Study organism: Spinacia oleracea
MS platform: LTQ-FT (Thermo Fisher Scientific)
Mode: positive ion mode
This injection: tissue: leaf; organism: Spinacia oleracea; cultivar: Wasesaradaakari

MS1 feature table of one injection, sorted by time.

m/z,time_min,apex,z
810.416,1.89,4.9e5,2
810.418,2.38,3.0e5,2
810.416,4.08,3.5e5,2
810.918,5.97,1.5e5,-
308.002,6.18,3.9e4,-
148.060,6.26,3.2e4,-
343.124,6.30,6.1e4,-
722.236,6.30,4.2e4,1
490.177,6.36,5.2e4,1
381.080,6.39,8.5e4,1
325.113,6.42,1.6e6,1
649.220,6.42,6.5e4,1
723.197,6.42,6.4e4,1
378.035,6.42,4.7e4,1
384.150,6.42,4.1e4,1
789.784,6.57,6.7e4,-
352.244,6.60,1.5e6,1
469.324,6.60,1.4e6,1
586.403,6.60,9.8e5,1
703.482,6.60,5.0e5,1
820.561,6.60,2.1e5,-
691.052,6.60,6.6e4,-
1105.665,6.60,4.1e4,-
552.835,6.60,3.6e4,-
425.272,6.60,3.5e4,-
460.705,6.60,3.5e4,-
235.165,6.63,6.2e5,1
833.314,6.63,1.7e5,1
691.077,6.63,9.7e4,-
614.292,6.63,8.5e4,-
789.797,6.63,8.0e4,-
507.280,6.63,7.2e4,-
469.315,6.63,6.7e4,-
552.864,6.63,6.4e4,-
1382.104,6.63,6.2e4,-
394.899,6.63,5.2e4,-
624.359,6.63,5.1e4,-
502.605,6.63,4.9e4,-
425.275,6.63,4.7e4,-
614.303,6.63,4.4e4,-
394.904,6.63,4.3e4,-
394.911,6.63,4.1e4,-
460.722,6.63,3.9e4,-
368.573,6.63,3.6e4,-
460.729,6.63,3.6e4,-
425.281,6.63,3.5e4,-
425.289,6.63,3.3e4,-
417.161,6.66,2.9e5,1
614.279,6.66,9.3e4,-
691.064,6.66,9.0e4,-
759.277,6.66,8.2e4,-
552.853,6.66,7.7e4,-
502.594,6.66,5.8e4,-
460.713,6.66,5.1e4,-
871.270,6.66,5.0e4,-
1105.683,6.66,4.8e4,-
455.117,6.69,1.1e5,-
434.187,6.69,6.8e4,-
685.241,6.72,1.1e5,-
325.113,6.72,3.4e4,-
810.416,6.85,1.1e5,2
427.096,6.87,3.1e5,1
235.181,6.87,3.4e4,-
255.108,6.90,1.1e5,-
370.171,6.90,1.0e5,-
509.208,6.90,9.9e4,-
293.064,6.90,5.8e4,-
512.160,6.90,3.6e4,-
539.219,6.90,3.3e4,-
272.134,6.90,3.2e4,-
635.181,6.93,4.2e4,-
614.252,6.93,3.4e4,-
723.197,6.96,8.6e4,1
458.187,6.96,7.2e4,1
504.193,6.96,5.8e4,1
1044.385,6.96,3.3e4,-
381.080,7.03,1.1e5,1
1370.480,7.03,3.4e4,-
325.113,7.06,6.1e5,1
649.220,7.06,1.2e5,1
360.150,7.06,1.0e5,1
487.166,7.09,5.6e4,1
1027.357,7.12,6.6e4,1
1369.476,7.12,4.7e4,-
523.188,7.15,3.4e4,1
702.268,7.18,6.8e4,-
685.241,7.25,3.5e5,1
343.124,7.25,2.0e5,1
287.124,7.25,1.8e5,-
667.231,7.25,1.2e5,1
847.294,7.25,8.2e4,1
629.241,7.25,7.7e4,-
1189.412,7.25,6.6e4,1
505.177,7.25,5.2e4,1
1009.348,7.25,3.6e4,1
864.320,7.25,3.5e4,1
522.204,7.28,5.6e4,1
543.133,7.28,5.3e4,1
235.181,7.28,5.2e4,1
677.182,7.28,5.2e4,-
255.098,7.31,8.7e4,-
335.064,7.31,5.3e4,-
664.118,7.34,8.0e4,-
348.071,7.34,7.5e4,-
691.065,7.34,3.6e4,-
614.282,7.34,3.3e4,-
460.203,7.43,1.3e5,1
235.180,7.49,3.5e4,-
235.181,7.71,5.6e4,1
360.150,7.75,9.2e4,1
235.181,7.97,5.2e4,-
380.033,8.34,3.2e4,-
235.181,8.99,4.4e4,1
308.091,9.19,3.8e5,1
235.181,9.28,5.2e4,-
235.181,9.55,5.3e4,1
235.181,9.99,5.0e4,-
235.181,10.50,4.9e4,-
534.146,10.70,5.6e4,-
235.181,10.82,4.7e4,-
308.091,10.85,5.9e5,1
348.071,10.85,8.6e4,-
330.119,10.91,3.4e4,1
235.181,11.43,5.2e4,1
307.084,11.46,4.1e4,2
534.146,11.95,1.5e5,1
664.118,11.98,1.2e5,-
332.562,11.98,6.9e4,-
403.097,12.01,3.3e4,2
308.081,12.01,3.2e4,-
613.160,12.06,1.8e5,1
307.585,12.06,9.5e4,-
198.076,12.06,3.8e4,1
344.486,12.17,3.3e4,3
332.134,12.20,6.2e4,-
235.181,12.22,6.3e4,-
614.275,12.22,3.4e4,-
691.056,12.22,3.4e4,-
307.083,12.25,1.5e6,1
613.160,12.25,5.6e5,1
307.585,12.25,2.6e5,1
308.082,12.25,1.0e5,-
330.060,12.36,1.1e5,-
235.181,12.52,5.5e4,1
245.077,12.59,8.2e4,-
286.104,12.62,3.7e4,-
346.055,12.65,1.3e5,1
182.081,12.87,6.6e4,1
182.081,12.87,6.2e4,1
696.235,12.87,5.7e4,1
691.054,13.01,4.4e4,-
552.847,13.01,3.5e4,-
631.163,13.04,5.0e4,-
173.128,13.04,4.4e4,-
614.275,13.04,4.1e4,-
173.129,13.04,3.2e4,-
268.104,13.07,1.2e6,1
691.070,13.07,3.4e4,-
614.297,13.07,3.2e4,-
614.285,13.10,3.3e4,-
540.613,13.25,3.2e4,1
284.099,13.43,3.6e5,1
235.181,13.46,5.6e4,1
323.070,13.56,4.4e4,2
235.180,13.59,5.3e4,-
325.140,13.65,4.4e4,-
727.183,13.70,1.5e6,1
655.171,13.73,4.2e4,-
235.181,13.85,6.1e4,-
478.138,14.11,4.0e4,-
235.180,14.14,3.9e4,1
1268.792,14.24,3.2e4,1
235.181,14.49,7.8e4,-
551.152,14.59,1.2e5,1
198.112,14.87,7.2e4,-
566.155,15.00,3.3e4,1
235.181,15.06,8.3e4,-
166.086,15.18,6.0e4,-
460.194,15.18,5.7e4,-
207.112,15.18,3.5e4,-
166.086,15.21,8.4e4,-
207.113,15.21,7.9e4,1
166.086,15.24,8.9e4,-
166.086,15.24,6.0e4,-
207.113,15.27,4.5e4,1
235.181,15.30,8.3e4,-
651.653,15.30,3.2e4,-
384.115,15.42,5.6e4,-
637.046,15.62,3.2e4,-
313.138,15.72,3.7e4,-
235.181,16.14,9.2e4,1
499.266,16.36,5.4e4,-
499.065,16.36,3.3e4,-
235.181,16.50,1.0e5,1
645.251,16.63,8.1e4,1
903.232,16.82,3.3e5,1
465.202,16.93,1.6e5,1
346.161,17.02,3.3e4,3
235.181,17.08,1.1e5,1
460.091,17.08,6.7e4,1
